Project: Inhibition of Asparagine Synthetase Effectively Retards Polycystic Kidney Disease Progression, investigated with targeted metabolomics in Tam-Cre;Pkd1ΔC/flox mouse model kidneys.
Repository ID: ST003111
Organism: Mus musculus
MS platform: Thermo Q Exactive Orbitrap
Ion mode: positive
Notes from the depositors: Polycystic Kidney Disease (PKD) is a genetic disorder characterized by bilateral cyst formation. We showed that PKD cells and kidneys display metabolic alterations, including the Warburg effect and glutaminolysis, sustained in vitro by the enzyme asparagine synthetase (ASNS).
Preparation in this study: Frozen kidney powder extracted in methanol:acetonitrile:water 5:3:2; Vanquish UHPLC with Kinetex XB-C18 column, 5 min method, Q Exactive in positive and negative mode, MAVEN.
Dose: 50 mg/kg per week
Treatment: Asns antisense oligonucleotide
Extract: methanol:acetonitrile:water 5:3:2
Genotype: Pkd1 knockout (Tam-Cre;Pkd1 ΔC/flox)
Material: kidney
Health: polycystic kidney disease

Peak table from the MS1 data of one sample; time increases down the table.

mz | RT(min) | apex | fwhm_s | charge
130.086 | 1.94 | 6.4e4 | 8 | -
550.387 | 1.94 | 6.1e4 | 4 | -
202.016 | 1.94 | 5.9e4 | 1 | -
318.279 | 1.95 | 3.7e5 | 4 | 1
367.209 | 1.95 | 3.3e5 | 2 | -
257.136 | 1.95 | 9.3e4 | 3 | -
327.217 | 1.95 | 2.7e5 | 1 | -
241.180 | 1.95 | 1.8e5 | 1 | -
207.159 | 1.95 | 1.5e5 | 2 | -
266.139 | 1.95 | 1.2e5 | 1 | -
570.356 | 1.95 | 8.8e4 | 2 | -
184.001 | 1.95 | 6.4e4 | 6 | -
179.107 | 1.95 | 5.5e4 | 8 | -
401.217 | 1.95 | 5.5e4 | 2 | -
179.070 | 1.95 | 5.1e4 | 1 | -
207.018 | 1.96 | 2.4e5 | 11 | -
313.285 | 1.96 | 1.4e5 | 1 | -
269.138 | 1.96 | 1.1e5 | 6 | -
152.995 | 1.96 | 1.0e5 | 15 | -
330.163 | 1.96 | 9.1e4 | 80 | -
419.756 | 1.96 | 9.0e4 | 8 | -
165.991 | 1.96 | 9.0e4 | 10 | -
552.402 | 1.96 | 8.1e4 | 10 | -
288.199 | 1.96 | 8.0e4 | 1 | -
179.064 | 1.96 | 8.0e4 | 2 | -
242.175 | 1.96 | 7.4e4 | 1 | -
379.243 | 1.96 | 7.4e4 | 8 | -
146.081 | 1.96 | 7.0e4 | 13 | -
268.063 | 1.96 | 6.8e4 | 1 | -
111.522 | 1.96 | 6.8e5 | 11 | -
132.531 | 1.96 | 3.2e5 | 11 | -
342.264 | 1.96 | 2.9e5 | 1 | 1
242.121 | 1.96 | 2.1e5 | 2 | -
725.557 | 1.96 | 1.5e5 | 12 | -
233.078 | 1.96 | 1.4e5 | 1 | -
386.290 | 1.96 | 1.2e5 | 1 | -
143.107 | 1.96 | 1.0e5 | 5 | -
209.013 | 1.96 | 9.6e4 | 11 | -
528.274 | 1.96 | 8.1e4 | 1 | -
225.149 | 1.96 | 6.8e4 | 6 | -
187.126 | 1.96 | 6.2e4 | 9 | -
224.988 | 1.96 | 6.0e4 | 6 | -
129.091 | 1.96 | 5.3e4 | 2 | -
232.137 | 1.97 | 1.2e6 | 2 | 1
183.078 | 1.97 | 8.2e5 | 2 | -
109.023 | 1.97 | 5.5e5 | 19 | -
110.519 | 1.97 | 1.5e5 | 8 | -
415.201 | 1.97 | 1.3e5 | 1 | -
271.274 | 1.97 | 1.2e5 | 1 | -
205.060 | 1.97 | 1.1e5 | 1 | -
162.076 | 1.97 | 8.2e4 | 25 | -
112.021 | 1.97 | 7.5e4 | 6 | -
436.766 | 1.97 | 7.1e4 | 2 | -
143.959 | 1.97 | 6.5e4 | 11 | -
302.215 | 1.97 | 4.6e5 | 1 | -
113.017 | 1.97 | 4.0e5 | 11 | -
240.232 | 1.97 | 2.6e5 | 2 | -
482.324 | 1.97 | 2.2e5 | 3 | 1
212.128 | 1.97 | 2.1e5 | 1 | -
316.285 | 1.97 | 2.0e5 | 1 | -
407.756 | 1.97 | 1.4e5 | 8 | 2
318.300 | 1.97 | 1.4e5 | 1 | -
129.127 | 1.97 | 1.2e5 | 2 | -
258.170 | 1.97 | 1.2e5 | 1 | -
420.258 | 1.97 | 8.3e4 | 6 | -
149.023 | 1.97 | 7.9e4 | 1 | -
253.143 | 1.97 | 7.4e4 | 4 | -
211.169 | 1.98 | 4.2e5 | 2 | -
216.196 | 1.98 | 3.3e5 | 1 | -
285.290 | 1.98 | 3.2e5 | 1 | -
112.520 | 1.98 | 2.8e5 | 3 | -
251.162 | 1.98 | 2.1e5 | 1 | -
224.128 | 1.98 | 1.4e5 | 2 | -
401.761 | 1.98 | 7.7e4 | 4 | -
193.159 | 1.98 | 7.3e4 | 3 | -
188.978 | 1.98 | 5.1e4 | 2 | -
186.222 | 1.98 | 1.0e6 | 1 | 1
399.764 | 1.98 | 3.9e5 | 11 | -
200.164 | 1.98 | 2.3e5 | 2 | -
400.764 | 1.98 | 2.2e5 | 8 | -
200.128 | 1.98 | 1.7e5 | 2 | -
795.604 | 1.98 | 8.6e4 | 4 | -
424.759 | 1.98 | 7.4e4 | 11 | -
321.298 | 1.98 | 6.5e4 | 6 | -
508.376 | 1.98 | 8.7e5 | 2 | 1
272.258 | 1.98 | 5.8e5 | 1 | -
502.293 | 1.98 | 5.5e5 | 6 | -
296.146 | 1.98 | 4.2e5 | 1 | 2
518.322 | 1.98 | 3.1e5 | 2 | -
367.269 | 1.98 | 2.3e5 | 1 | -
389.251 | 1.98 | 2.0e5 | 2 | -
207.124 | 1.98 | 1.8e5 | 2 | -
384.295 | 1.98 | 1.7e5 | 1 | -
377.228 | 1.98 | 1.5e5 | 6 | -
68.993 | 1.98 | 1.2e5 | 16 | -
415.233 | 1.98 | 1.1e5 | 2 | -
155.994 | 1.98 | 8.5e4 | 15 | -
266.284 | 1.98 | 7.4e4 | 1 | -
462.267 | 1.98 | 7.1e4 | 2 | -
239.128 | 1.98 | 5.9e4 | 2 | -
163.990 | 1.98 | 5.1e4 | 3 | -
516.299 | 1.99 | 8.7e5 | 2 | 1
110.522 | 1.99 | 8.0e5 | 15 | -
405.285 | 1.99 | 6.6e5 | 2 | 1
266.173 | 1.99 | 5.8e5 | 1 | -
246.170 | 1.99 | 4.5e5 | 1 | -
498.289 | 1.99 | 4.3e5 | 2 | 1
151.112 | 1.99 | 3.9e5 | 2 | -
546.355 | 1.99 | 2.5e5 | 2 | 1
369.351 | 1.99 | 1.9e5 | 10 | -
533.325 | 1.99 | 1.5e5 | 2 | -
480.278 | 1.99 | 1.4e5 | 3 | -
328.230 | 1.99 | 1.4e5 | 1 | -
297.147 | 1.99 | 1.4e5 | 1 | -
152.016 | 1.99 | 1.4e5 | 2 | -
420.764 | 1.99 | 1.4e5 | 12 | 2
478.329 | 1.99 | 1.3e5 | 3 | -
167.999 | 1.99 | 1.3e5 | 13 | -
116.524 | 1.99 | 1.1e5 | 15 | -
198.185 | 1.99 | 1.1e5 | 1 | -
369.264 | 1.99 | 9.0e4 | 1 | -
538.281 | 1.99 | 8.7e4 | 2 | -
570.219 | 1.99 | 8.0e4 | 2 | -
427.267 | 1.99 | 7.6e5 | 2 | 1
387.274 | 1.99 | 7.4e5 | 2 | 1
423.758 | 1.99 | 3.1e5 | 7 | -
334.214 | 1.99 | 3.0e5 | 1 | -
388.306 | 1.99 | 3.0e5 | 1 | -
135.081 | 1.99 | 2.8e5 | 2 | -
422.311 | 1.99 | 2.1e5 | 2 | -
141.983 | 1.99 | 1.6e5 | 12 | -
337.169 | 1.99 | 1.2e5 | 2 | -
191.085 | 1.99 | 1.1e5 | 1 | -
335.199 | 1.99 | 9.7e4 | 6 | -
232.100 | 1.99 | 9.6e4 | 2 | -
566.382 | 1.99 | 7.8e4 | 9 | -
397.332 | 1.99 | 7.4e4 | 2 | -
177.149 | 1.99 | 6.6e4 | 1 | -
419.748 | 1.99 | 5.4e4 | 6 | -
202.144 | 2.00 | 3.1e5 | 2 | -
407.249 | 2.00 | 2.1e5 | 9 | -
141.091 | 2.00 | 1.3e5 | 3 | -
706.584 | 2.00 | 9.3e4 | 11 | -
200.237 | 2.00 | 3.0e5 | 1 | -
110.520 | 2.00 | 2.5e5 | 11 | -
199.130 | 2.00 | 2.4e5 | 2 | -
119.014 | 2.00 | 2.3e5 | 5 | -
346.310 | 2.00 | 2.1e5 | 5 | -
304.230 | 2.00 | 2.1e5 | 1 | -
90.008 | 2.00 | 1.5e5 | 4 | -
84.510 | 2.00 | 1.2e5 | 4 | -
401.266 | 2.00 | 1.1e5 | 9 | -
411.234 | 2.00 | 7.4e4 | 5 | -
432.257 | 2.00 | 7.0e4 | 5 | 2
136.062 | 2.00 | 5.1e4 | 2 | -
171.149 | 2.01 | 3.2e5 | 96 | -
397.724 | 2.01 | 2.2e5 | 5 | -
387.358 | 2.01 | 2.1e5 | 1 | -
408.324 | 2.01 | 1.1e5 | 4 | -
480.345 | 2.01 | 9.4e4 | 3 | -
678.471 | 2.01 | 9.1e4 | 5 | -
256.264 | 2.01 | 8.2e4 | 1 | -
267.159 | 2.01 | 7.1e4 | 2 | -
440.313 | 2.01 | 7.0e4 | 1 | -
185.154 | 2.01 | 5.9e4 | 1 | -
280.263 | 2.01 | 9.5e5 | 1 | 1
223.988 | 2.01 | 5.1e5 | 24 | -
406.748 | 2.01 | 4.2e5 | 7 | -
400.265 | 2.01 | 1.6e5 | 9 | -
180.102 | 2.01 | 1.3e5 | 1 | -
378.744 | 2.01 | 1.2e5 | 7 | -
606.413 | 2.01 | 1.0e5 | 3 | -
411.740 | 2.01 | 9.1e4 | 7 | -
409.724 | 2.01 | 8.3e4 | 6 | -
377.729 | 2.01 | 5.6e4 | 5 | -
459.488 | 2.02 | 3.2e5 | 1 | -
415.261 | 2.02 | 1.7e5 | 6 | 2
153.127 | 2.02 | 1.1e5 | 6 | -
398.725 | 2.02 | 9.5e4 | 6 | -
258.170 | 2.02 | 9.0e4 | 1 | -
812.545 | 2.02 | 8.7e4 | 4 | -
391.243 | 2.02 | 7.4e4 | 9 | -
794.566 | 2.02 | 7.1e4 | 6 | -
180.990 | 2.02 | 6.6e4 | 5 | -
241.143 | 2.02 | 6.4e4 | 11 | -
852.552 | 2.02 | 6.0e4 | 4 | -
423.289 | 2.02 | 6.1e5 | 1 | 1
214.253 | 2.02 | 4.6e5 | 2 | 1
227.201 | 2.02 | 7.6e4 | 4 | -
169.086 | 2.02 | 6.5e4 | 2 | -
158.081 | 2.02 | 5.3e4 | 2 | -
385.274 | 2.02 | 5.2e4 | 4 | -
830.570 | 2.02 | 1.3e6 | 11 | -
244.137 | 2.02 | 4.9e5 | 2 | -
765.526 | 2.02 | 4.1e5 | 15 | -
752.560 | 2.02 | 3.4e5 | 16 | -
99.014 | 2.02 | 3.1e5 | 6 | -
785.653 | 2.02 | 2.8e5 | 5 | -
228.159 | 2.02 | 2.7e5 | 1 | -
751.547 | 2.02 | 2.4e5 | 14 | -
414.322 | 2.02 | 2.1e5 | 2 | -
731.607 | 2.02 | 1.7e5 | 12 | -
345.206 | 2.02 | 1.5e5 | 1 | -
272.295 | 2.02 | 1.3e5 | 1 | -
213.110 | 2.02 | 1.1e5 | 1 | -
624.351 | 2.02 | 9.7e4 | 11 | -
325.169 | 2.02 | 9.7e4 | 2 | -
608.392 | 2.02 | 8.0e4 | 8 | -
726.537 | 2.02 | 6.8e4 | 9 | -
775.546 | 2.02 | 6.5e4 | 5 | -
757.622 | 2.02 | 6.4e4 | 5 | -
418.748 | 2.03 | 4.3e5 | 8 | 2
526.293 | 2.03 | 4.1e5 | 2 | 1
78.175 | 2.03 | 3.5e5 | 12 | -
778.575 | 2.03 | 3.2e5 | 11 | 1
276.269 | 2.03 | 3.1e5 | 2 | -
258.206 | 2.03 | 2.6e5 | 2 | -
394.295 | 2.03 | 2.6e5 | 1 | 1
130.522 | 2.03 | 2.2e5 | 17 | -
84.398 | 2.03 | 2.0e5 | 15 | -
330.246 | 2.03 | 2.0e5 | 1 | -
348.326 | 2.03 | 1.8e5 | 5 | -
84.510 | 2.03 | 1.7e5 | 2 | -
376.175 | 2.03 | 1.7e5 | 1 | -
568.340 | 2.03 | 1.6e5 | 5 | 1
359.149 | 2.03 | 1.6e5 | 1 | -
237.123 | 2.03 | 1.4e5 | 1 | -
689.559 | 2.03 | 1.3e5 | 9 | -
120.026 | 2.03 | 1.2e5 | 9 | -
526.314 | 2.03 | 1.1e5 | 11 | -
838.631 | 2.03 | 9.6e4 | 15 | -
286.274 | 2.03 | 9.2e4 | 2 | -
737.579 | 2.03 | 9.2e4 | 11 | -
87.177 | 2.03 | 8.9e4 | 6 | -
197.154 | 2.03 | 7.8e4 | 10 | -
814.630 | 2.03 | 7.7e4 | 4 | -
809.653 | 2.03 | 7.1e4 | 6 | -
545.343 | 2.03 | 7.0e4 | 11 | -
258.152 | 2.03 | 6.6e4 | 1 | -
311.222 | 2.03 | 6.2e4 | 3 | -
215.164 | 2.03 | 5.7e4 | 2 | -
732.554 | 2.03 | 8.4e5 | 14 | 1
240.232 | 2.03 | 5.6e5 | 1 | -
130.533 | 2.03 | 3.9e5 | 12 | -
214.180 | 2.03 | 3.4e5 | 2 | -
365.277 | 2.03 | 2.9e5 | 1 | -
716.523 | 2.03 | 2.6e5 | 15 | 1
213.142 | 2.03 | 2.2e5 | 8 | -
81.619 | 2.03 | 2.0e5 | 15 | -
442.337 | 2.03 | 1.6e5 | 1 | -
209.154 | 2.03 | 1.6e5 | 2 | -
424.260 | 2.03 | 1.5e5 | 9 | -
297.242 | 2.03 | 1.1e5 | 8 | -
546.283 | 2.03 | 9.0e4 | 8 | -
704.524 | 2.03 | 8.3e4 | 11 | -
718.539 | 2.03 | 8.0e4 | 2 | -
425.311 | 2.03 | 7.7e4 | 1 | -
610.335 | 2.03 | 6.5e4 | 9 | -
141.127 | 2.03 | 5.6e4 | 2 | -
435.758 | 2.03 | 5.3e4 | 3 | -
186.131 | 2.04 | 3.2e5 | 9 | -
805.556 | 2.04 | 2.8e5 | 19 | -
317.196 | 2.04 | 2.1e5 | 1 | -
753.563 | 2.04 | 2.1e5 | 13 | -
443.233 | 2.04 | 2.0e5 | 1 | -
227.164 | 2.04 | 1.7e5 | 2 | -
447.293 | 2.04 | 1.2e5 | 1 | -
371.317 | 2.04 | 9.7e4 | 5 | -
99.081 | 2.04 | 9.2e4 | 2 | -
239.164 | 2.04 | 5.9e4 | 3 | -
676.455 | 2.04 | 5.9e4 | 3 | -
281.247 | 2.04 | 5.6e4 | 2 | -
352.291 | 2.04 | 5.3e5 | 11 | 2
719.570 | 2.04 | 4.4e5 | 11 | 1
742.534 | 2.04 | 3.3e5 | 15 | -
320.295 | 2.04 | 2.9e5 | 1 | -
228.269 | 2.04 | 2.2e5 | 2 | -
213.601 | 2.04 | 2.0e5 | 2 | -
78.287 | 2.04 | 1.3e5 | 12 | -
762.506 | 2.04 | 1.1e5 | 14 | -
763.601 | 2.04 | 9.7e4 | 6 | -
358.295 | 2.04 | 8.5e4 | 2 | -
289.158 | 2.04 | 8.5e4 | 2 | -
125.096 | 2.04 | 7.8e4 | 2 | -
234.114 | 2.04 | 7.7e4 | 1 | -
769.593 | 2.04 | 6.7e4 | 6 | -
755.541 | 2.04 | 5.5e4 | 5 | -
128.071 | 2.04 | 5.0e4 | 5 | -
299.110 | 2.05 | 1.3e6 | 1 | 1
302.305 | 2.05 | 1.1e6 | 1 | 1
780.554 | 2.05 | 1.1e6 | 15 | 1
831.573 | 2.05 | 7.3e5 | 11 | -
353.230 | 2.05 | 7.0e5 | 2 | 1
277.128 | 2.05 | 6.7e5 | 1 | -
788.616 | 2.05 | 6.4e5 | 15 | -
724.528 | 2.05 | 6.0e5 | 14 | -
313.237 | 2.05 | 5.9e5 | 2 | 1
811.605 | 2.05 | 5.5e5 | 15 | -
440.337 | 2.05 | 5.0e5 | 1 | 1
84.286 | 2.05 | 4.9e5 | 14 | -
86.953 | 2.05 | 4.5e5 | 15 | -
750.544 | 2.05 | 4.1e5 | 16 | -
650.439 | 2.05 | 3.6e5 | 3 | 1
318.300 | 2.05 | 2.9e5 | 2 | -
580.361 | 2.05 | 2.8e5 | 3 | 1
430.748 | 2.05 | 2.6e5 | 8 | 1
744.556 | 2.05 | 2.6e5 | 14 | 1
745.594 | 2.05 | 2.3e5 | 14 | -
87.064 | 2.05 | 2.0e5 | 15 | -
203.091 | 2.05 | 1.8e5 | 1 | -
793.558 | 2.05 | 1.8e5 | 14 | -
84.510 | 2.05 | 1.7e5 | 4 | -
90.008 | 2.05 | 1.4e5 | 2 | -
89.843 | 2.05 | 9.4e4 | 7 | -
442.748 | 2.05 | 8.8e4 | 9 | -
527.391 | 2.05 | 8.3e4 | 3 | -
797.589 | 2.05 | 8.2e4 | 13 | -
704.486 | 2.05 | 8.1e4 | 5 | -
774.601 | 2.05 | 6.4e4 | 2 | -
840.588 | 2.05 | 6.2e4 | 2 | -
113.071 | 2.05 | 8.7e5 | 2 | -
746.607 | 2.05 | 4.7e5 | 14 | 1
811.669 | 2.05 | 4.6e5 | 14 | -
124.087 | 2.05 | 4.2e5 | 2 | -
730.539 | 2.05 | 2.2e5 | 15 | -
427.267 | 2.05 | 2.0e5 | 2 | -
387.274 | 2.05 | 1.9e5 | 2 | -
344.289 | 2.05 | 1.8e5 | 6 | -
759.636 | 2.05 | 1.5e5 | 11 | 1
157.050 | 2.05 | 1.3e5 | 2 | -
294.155 | 2.05 | 1.1e5 | 1 | -
272.186 | 2.05 | 9.0e4 | 1 | -
195.138 | 2.05 | 8.1e4 | 11 | -
81.731 | 2.05 | 7.5e4 | 12 | -
408.257 | 2.05 | 7.2e4 | 8 | -
84.621 | 2.05 | 6.9e4 | 14 | -
310.162 | 2.06 | 1.0e6 | 3 | 2
405.285 | 2.06 | 4.3e5 | 2 | 1
258.279 | 2.06 | 3.7e5 | 2 | -
347.222 | 2.06 | 3.2e5 | 1 | -
815.701 | 2.06 | 2.1e5 | 13 | -
240.159 | 2.06 | 1.9e5 | 2 | -
320.167 | 2.06 | 1.7e5 | 2 | 2
131.093 | 2.06 | 1.4e5 | 1 | -
341.262 | 2.06 | 6.7e4 | 4 | -
224.988 | 2.06 | 6.0e4 | 4 | -
330.675 | 2.06 | 3.2e5 | 3 | 2
544.340 | 2.06 | 2.3e5 | 6 | -
155.107 | 2.06 | 1.4e5 | 2 | -
551.331 | 2.06 | 1.2e5 | 2 | 2
199.169 | 2.06 | 9.7e4 | 2 | -
268.264 | 2.06 | 9.3e4 | 3 | -
289.649 | 2.06 | 8.8e4 | 4 | -
562.327 | 2.06 | 8.4e4 | 2 | -
786.507 | 2.06 | 7.5e4 | 10 | -
525.397 | 2.06 | 7.1e4 | 1 | -
668.431 | 2.06 | 7.1e4 | 3 | -
331.675 | 2.07 | 1.6e5 | 3 | -
796.622 | 2.07 | 1.2e5 | 10 | -
406.338 | 2.07 | 1.2e5 | 6 | -
732.610 | 2.07 | 9.1e4 | 11 | -
271.190 | 2.07 | 5.1e4 | 2 | -
296.146 | 2.07 | 1.1e6 | 2 | 2
214.253 | 2.07 | 3.5e5 | 2 | -
537.315 | 2.07 | 2.6e5 | 2 | 2
812.672 | 2.07 | 2.4e5 | 12 | 1
149.023 | 2.07 | 1.8e5 | 2 | -
306.152 | 2.07 | 1.5e5 | 2 | -
269.211 | 2.07 | 1.4e5 | 51 | -
223.097 | 2.07 | 1.1e5 | 1 | -
225.196 | 2.07 | 8.6e4 | 1 | -
290.284 | 2.07 | 7.8e4 | 1 | -
187.126 | 2.07 | 6.3e4 | 3 | -
112.018 | 2.07 | 1.3e6 | 2 | -
446.327 | 2.07 | 9.5e5 | 1 | 1
211.133 | 2.07 | 2.4e5 | 2 | -
791.578 | 2.07 | 2.1e5 | 13 | -
317.660 | 2.07 | 1.6e5 | 1 | -
786.655 | 2.07 | 1.3e5 | 9 | -
721.594 | 2.07 | 1.2e5 | 11 | -
506.360 | 2.07 | 1.1e5 | 4 | -
313.321 | 2.07 | 1.0e5 | 1 | -
731.542 | 2.07 | 1.0e5 | 11 | -
275.633 | 2.07 | 9.7e4 | 2 | -
494.812 | 2.07 | 8.8e4 | 3 | -
779.542 | 2.07 | 8.7e4 | 13 | -
384.325 | 2.07 | 7.6e4 | 4 | -
814.630 | 2.07 | 7.6e4 | 7 | -
340.357 | 2.07 | 7.2e4 | 2 | -
125.071 | 2.07 | 5.2e4 | 2 | -
416.337 | 2.08 | 1.1e6 | 1 | 1
764.523 | 2.08 | 8.6e5 | 14 | -
351.283 | 2.08 | 3.8e5 | 11 | -
316.660 | 2.08 | 3.4e5 | 2 | 2
270.316 | 2.08 | 2.8e5 | 2 | -
136.022 | 2.08 | 2.5e5 | 2 | -
523.299 | 2.08 | 2.2e5 | 1 | 1
770.606 | 2.08 | 1.5e5 | 11 | 1
261.110 | 2.08 | 1.2e5 | 1 | -
163.075 | 2.08 | 9.8e4 | 1 | -
